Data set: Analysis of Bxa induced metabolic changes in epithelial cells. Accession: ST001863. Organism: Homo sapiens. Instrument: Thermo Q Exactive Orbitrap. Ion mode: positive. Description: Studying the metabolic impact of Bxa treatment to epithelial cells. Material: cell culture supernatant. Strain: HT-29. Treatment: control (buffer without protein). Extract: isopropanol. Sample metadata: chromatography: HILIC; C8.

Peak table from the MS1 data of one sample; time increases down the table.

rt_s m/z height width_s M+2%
336 272.982 7.4e4 5 -
336 287.889 5.6e4 2 -
336 174.953 4.0e4 3 -
336 139.988 3.3e4 4 -
336 139.963 3.2e4 4 -
336 140.962 2.5e4 4 -
336 98.512 2.4e4 3 -
336 446.296 2.1e4 5 -
336 274.979 2.1e4 5 -
336 149.940 1.9e4 4 -
336 186.981 1.9e4 4 -
336 97.969 2.3e4 4 -
336 154.990 2.3e4 4 -
337 353.084 8.1e4 21 -
337 549.416 7.1e4 3 -
337 238.059 6.8e4 6 -
337 314.306 2.7e4 18 -
337 242.284 1.1e5 6 -
337 346.180 3.4e4 3 -
338 360.363 3.4e4 5 -
338 492.364 2.1e4 11 -
338 335.095 7.3e4 9 -
338 486.111 3.7e4 4 -
339 196.170 1.9e5 2 -
339 464.129 1.9e5 8 -
339 298.347 2.0e5 4 -
339 368.259 1.3e5 2 -
339 205.063 2.5e4 8 -
340 295.094 1.3e5 9 -
340 250.178 3.7e4 10 -
340 316.285 5.8e4 11 -
340 356.093 2.5e4 7 -
340 286.274 7.4e4 10 -
341 386.215 1.9e5 3 4
341 535.401 2.5e4 4 -
341 532.043 2.0e4 7 -
341 277.090 1.4e5 7 -
341 332.331 1.8e5 4 4
341 113.964 1.4e5 7 -
341 485.356 2.6e4 4 -
342 272.295 1.1e5 11 -
342 496.067 2.8e4 7 -
342 205.063 2.1e4 2 -
342 260.165 1.9e4 5 -
342 192.052 2.6e4 11 -
342 420.348 2.6e4 6 -
342 288.280 2.4e4 4 -
342 214.034 2.2e4 12 -
342 413.142 2.0e4 10 -
343 196.170 2.0e5 20 -
343 289.080 3.0e4 11 -
343 266.173 2.6e4 23 -
343 267.098 2.5e4 9 -
343 270.316 1.0e5 4 -
343 334.311 3.4e4 6 -
343 441.344 2.0e4 4 -
343 205.074 1.9e4 6 -
344 344.353 1.9e4 13 -
344 260.973 1.5e5 3 29
344 271.001 1.4e5 6 -
344 89.507 1.0e5 2 -
344 313.012 5.7e4 6 -
344 139.988 4.8e4 7 -
344 98.512 2.8e4 2 -
344 139.963 2.8e4 7 -
344 328.892 2.7e4 1 -
344 143.959 2.6e4 3 -
344 366.048 2.4e4 6 -
344 174.957 2.4e4 3 -
344 227.979 2.3e4 4 -
344 231.975 2.2e4 3 -
344 213.960 2.1e4 2 -
345 304.300 1.7e5 4 -
345 571.430 4.9e4 3 -
345 245.267 3.8e4 13 -
345 590.313 1.9e4 3 -
345 392.316 5.9e4 6 -
345 394.299 3.2e4 8 -
345 302.124 4.7e4 12 -
345 288.280 3.9e4 4 -
346 687.216 5.2e4 6 -
346 374.327 3.1e4 13 -
346 354.243 5.6e4 3 -
346 375.066 4.3e4 21 -
346 404.172 2.3e4 3 -
346 299.162 1.3e5 3 -
346 344.122 2.0e4 5 -
347 206.072 1.0e5 3 -
347 321.144 5.6e4 2 -
347 318.328 7.9e4 14 -
347 131.053 7.0e4 13 -
347 89.507 1.5e5 1 -
348 172.956 1.6e5 1 -
348 159.969 1.0e5 1 -
348 184.986 6.6e4 1 -
348 131.930 5.7e4 1 -
348 174.953 4.8e4 1 -
348 98.512 3.6e4 2 -
348 230.978 2.2e4 2 -
348 84.044 1.4e5 13 -
348 368.426 1.0e5 4 -
348 288.280 8.3e4 6 -
348 366.267 7.1e4 9 -
348 392.184 2.0e4 3 -
348 276.232 1.9e4 6 -
350 158.027 1.1e5 7 -
350 280.091 6.0e4 4 -
350 426.082 2.1e4 11 -
350 286.311 3.3e4 4 16
350 344.316 2.0e4 6 -
351 393.210 3.4e4 4 -
351 225.139 2.2e4 4 -
351 260.165 2.8e4 7 -
352 260.973 1.4e5 6 -
352 340.260 4.2e4 4 -
352 131.930 4.0e4 6 -
352 72.072 2.2e4 14 -
352 290.296 1.8e5 14 -
352 287.889 7.7e4 4 -
352 154.990 3.1e4 3 -
352 140.082 2.9e4 4 -
352 370.926 2.1e4 2 -
353 146.980 1.2e5 4 -
353 89.507 1.0e5 2 -
353 288.280 8.2e4 4 -
353 174.953 3.0e4 6 -
353 258.279 1.4e5 4 -
353 593.443 4.9e4 3 -
353 269.021 3.3e4 4 -
353 278.175 2.1e4 12 -
353 316.312 2.0e4 2 -
353 236.165 1.9e5 3 -
353 360.196 8.7e4 3 -
353 280.191 7.8e4 12 -
353 288.299 7.7e4 5 -
353 540.317 5.8e4 4 -
353 360.348 3.6e4 13 -
353 375.919 3.0e4 10 -
353 372.244 2.4e4 3 -
353 358.228 2.0e4 4 -
354 271.001 1.4e5 5 -
354 113.964 1.3e5 5 -
354 184.986 7.6e4 5 -
354 139.988 4.5e4 5 -
354 334.994 3.6e4 6 -
354 139.963 2.6e4 5 -
354 97.969 2.0e4 5 -
354 408.788 2.0e4 2 -
354 495.974 2.0e4 2 -
355 170.092 7.9e4 4 -
355 388.158 4.2e4 4 -
355 312.363 4.1e4 3 -
355 200.237 4.7e4 4 -
355 456.885 3.2e4 6 -
355 172.956 1.2e5 6 -
355 159.969 1.0e5 3 -
355 272.295 9.3e4 5 -
355 304.285 5.6e4 25 -
355 140.962 2.8e4 6 -
355 98.512 2.8e4 2 -
355 186.981 2.6e4 3 -
355 143.959 2.6e4 7 -
355 195.036 2.4e4 37 -
355 324.955 2.0e4 13 -
356 246.095 8.2e4 6 -
356 213.139 5.8e4 4 -
356 324.138 4.0e4 3 -
356 307.111 2.3e4 4 -
356 174.014 1.1e5 17 -
356 158.027 1.0e5 3 -
356 303.057 8.2e4 18 -
356 325.039 7.3e4 17 -
356 286.177 2.3e4 7 -
356 430.390 1.8e5 3 4
356 326.212 1.4e5 3 -
356 494.812 1.1e5 1 -
356 288.282 5.8e4 4 -
356 471.796 4.1e4 4 -
356 225.160 3.9e4 13 -
357 235.079 1.2e5 11 -
357 273.160 4.4e4 2 -
357 121.966 1.5e5 3 -
357 288.301 6.3e4 2 -
357 458.883 3.3e4 6 -
357 428.374 2.6e4 3 -
357 288.305 2.5e4 6 -
357 579.427 2.0e4 3 -
357 230.248 2.0e5 3 -
357 332.316 1.1e5 15 -
357 186.222 3.1e4 5 -
357 187.999 2.8e4 8 -
358 262.038 1.8e5 5 5
358 288.281 6.8e4 8 -
358 288.124 6.3e4 3 -
358 494.812 5.4e4 2 -
358 182.081 3.0e4 3 -
358 353.104 2.0e4 8 -
358 284.332 1.3e5 4 -
358 306.002 3.1e4 4 -
358 277.090 1.9e5 5 -
358 198.081 2.1e4 3 -
359 316.332 2.2e4 2 -
359 402.358 1.5e5 4 3
359 318.328 6.3e4 5 -
359 316.310 2.2e4 4 -
360 266.075 5.7e4 4 -
360 244.093 3.8e4 4 -
360 112.051 3.6e4 5 -
360 476.063 2.5e4 8 -
360 316.332 2.4e4 5 -
360 383.197 2.3e4 4 -
360 138.066 1.5e5 5 -
360 370.041 4.0e4 8 49
360 260.009 1.5e5 5 -
360 199.085 1.3e5 6 -
360 262.008 7.0e4 5 -
360 615.456 3.9e4 4 -
360 219.001 2.7e4 6 -
360 340.211 2.1e4 4 -
361 96.056 2.1e4 5 -
361 208.170 2.9e4 6 -
361 220.069 1.4e5 4 -
361 288.120 8.1e4 5 -
361 339.207 7.6e4 5 -
361 310.101 5.4e4 4 -
361 506.208 3.7e4 5 -
361 551.017 3.1e4 5 -
361 395.168 2.4e4 3 -
362 123.964 8.9e4 11 -
362 336.217 4.8e4 3 -
362 533.298 3.3e4 2 -
362 131.162 1.3e5 1 -
362 198.094 3.5e4 5 -
363 198.083 7.4e4 4 -
363 288.303 2.3e4 7 -
363 288.280 6.8e4 5 -
363 288.299 5.9e4 4 -
363 353.104 2.9e4 7 -
363 180.102 2.0e4 5 -
363 290.296 1.6e5 4 -
363 288.282 5.5e4 3 -
363 188.152 2.4e4 4 -
363 391.073 1.9e4 12 -
364 288.300 6.6e4 5 -
364 486.307 2.1e4 6 -
364 221.096 1.6e5 4 4
365 202.180 6.8e4 5 -
365 426.213 6.1e4 4 -
365 381.080 2.3e4 5 -
365 112.050 1.2e5 1 -
365 174.185 4.3e4 4 -
365 307.111 2.4e4 4 -
365 221.045 2.0e4 4 -
366 312.196 4.6e4 3 -
366 509.292 2.2e4 3 -
367 637.971 3.3e4 3 -
367 303.884 6.6e4 3 -
367 447.055 4.7e4 18 -
367 139.988 2.4e4 2 -
367 325.113 2.2e4 10 -
368 250.080 1.7e5 4 -
368 203.139 4.6e4 5 -
368 194.154 4.1e4 36 -
368 356.116 3.7e4 24 -
368 302.269 2.9e4 43 -
368 471.796 2.6e4 3 -
368 494.812 7.7e4 3 -
368 637.469 4.9e4 3 -
368 225.160 3.4e4 5 -
368 126.066 2.0e4 4 -
368 228.098 1.4e5 3 -
369 558.307 4.6e4 4 -
369 485.200 3.5e4 3 -
369 341.223 3.2e4 3 -
369 265.112 4.1e4 4 -
369 437.236 3.2e4 3 -
369 160.043 8.0e4 22 -
369 258.109 4.4e4 4 -
369 727.208 2.7e4 10 -
369 398.084 2.3e4 27 -
370 113.964 4.1e4 2 -
370 172.956 2.0e4 4 -
370 158.027 9.1e4 19 -
371 275.110 2.9e4 14 -
371 313.097 1.9e4 6 -
372 159.092 1.1e5 4 -
372 522.096 3.4e4 5 -
372 353.105 3.0e4 9 -
372 169.986 5.2e4 4 -
372 398.994 4.3e4 10 -
372 150.058 3.1e4 5 -
372 148.004 2.3e4 3 -
372 623.453 2.2e4 3 -
372 86.060 2.0e4 3 -
372 318.149 3.5e4 3 -
373 235.913 2.6e4 4 -
373 233.915 2.1e4 6 -
373 355.935 1.2e5 9 -
373 369.384 8.9e4 3 -
373 327.207 6.0e4 4 -
373 103.956 5.9e4 7 -
373 303.884 1.2e5 4 -
373 494.812 1.1e5 4 -
373 113.964 1.0e5 3 -
373 172.956 4.7e4 3 -
373 471.796 4.6e4 2 -
373 408.788 4.1e4 4 -
373 140.962 2.8e4 4 -
373 299.890 2.4e4 3 -
373 492.817 2.4e4 4 -
373 453.786 1.9e4 6 -
374 187.999 4.4e4 7 -
374 659.482 5.1e4 4 -
374 127.073 2.4e4 4 -
374 186.981 2.3e4 5 -
374 182.985 1.4e5 3 -
374 184.986 7.0e4 4 -
374 159.969 5.9e4 3 -
374 287.889 2.8e4 2 -
374 89.507 2.7e4 2 -
374 105.954 2.5e4 6 -
375 456.885 2.8e4 5 -
375 458.883 2.6e4 6 -
375 124.087 1.2e5 45 -
375 139.988 4.5e4 4 -
375 357.968 3.4e4 11 -
375 158.961 2.8e4 9 -
375 242.114 1.9e4 3 -
376 198.087 1.8e5 3 -
376 126.066 6.0e4 3 -
376 249.135 5.3e4 3 -
376 360.150 4.5e4 14 -
376 236.939 1.0e5 10 -
376 265.082 3.4e4 4 -
376 264.096 3.3e4 3 -
377 423.064 2.2e4 7 -
377 235.079 2.0e4 6 -
377 296.186 2.0e4 18 -
377 205.068 1.5e5 7 -
377 330.166 4.0e4 5 -
377 369.218 2.0e4 3 -
377 209.103 2.0e4 3 -
378 221.092 8.2e4 3 -
378 259.202 4.3e4 3 -
378 144.175 4.1e4 5 -
378 645.466 2.7e4 3 -
378 204.065 2.3e4 4 -
379 250.178 4.9e4 11 -
379 134.032 3.5e4 3 -
379 383.116 4.5e4 5 -
379 307.100 2.9e4 4 -
379 444.223 2.5e4 4 -
379 158.027 9.7e4 17 -
379 275.009 8.3e4 5 -
379 118.086 5.1e4 97 -
380 421.233 1.9e4 9 -
380 397.081 1.3e5 27 -
380 281.096 3.4e4 14 -
380 477.021 2.6e4 12 -
380 523.855 2.6e4 20 -
380 355.202 3.5e4 3 -
380 154.086 2.5e4 8 -
381 419.063 6.0e4 15 -
381 681.495 5.8e4 3 -
381 245.074 4.0e4 4 -
381 500.839 2.1e4 20 -
382 284.165 4.5e4 3 -
382 482.325 2.0e4 3 -
382 203.081 1.1e5 2 -
382 199.108 2.6e4 23 -
382 130.086 2.5e4 24 -
382 578.375 2.1e4 4 -
383 481.262 4.2e4 4 -
383 494.812 2.9e4 2 -
383 125.986 2.7e4 34 -
383 188.165 2.1e4 4 -
383 476.307 1.9e5 5 4
383 160.076 1.7e5 4 -
383 303.884 4.8e4 2 -
383 165.113 5.1e4 20 -
384 453.344 1.2e5 3 -
384 203.081 1.1e5 2 -
384 177.102 3.0e4 4 -
384 475.326 6.6e4 3 -
384 667.479 2.3e4 6 -
385 371.316 5.0e4 33 -
385 170.076 2.0e4 2 -
385 444.223 2.2e4 4 -
386 203.081 1.2e5 3 -
386 138.091 4.6e4 5 -
387 385.379 7.8e4 3 -
387 703.508 4.3e4 5 -
387 214.144 2.1e4 20 -
387 185.115 1.9e4 15 -
388 172.133 4.5e4 16 -
388 157.097 4.1e4 13 -
388 170.077 3.0e4 3 -
388 163.133 1.1e5 33 -
388 229.155 2.5e4 16 -
388 146.081 2.3e4 30 -
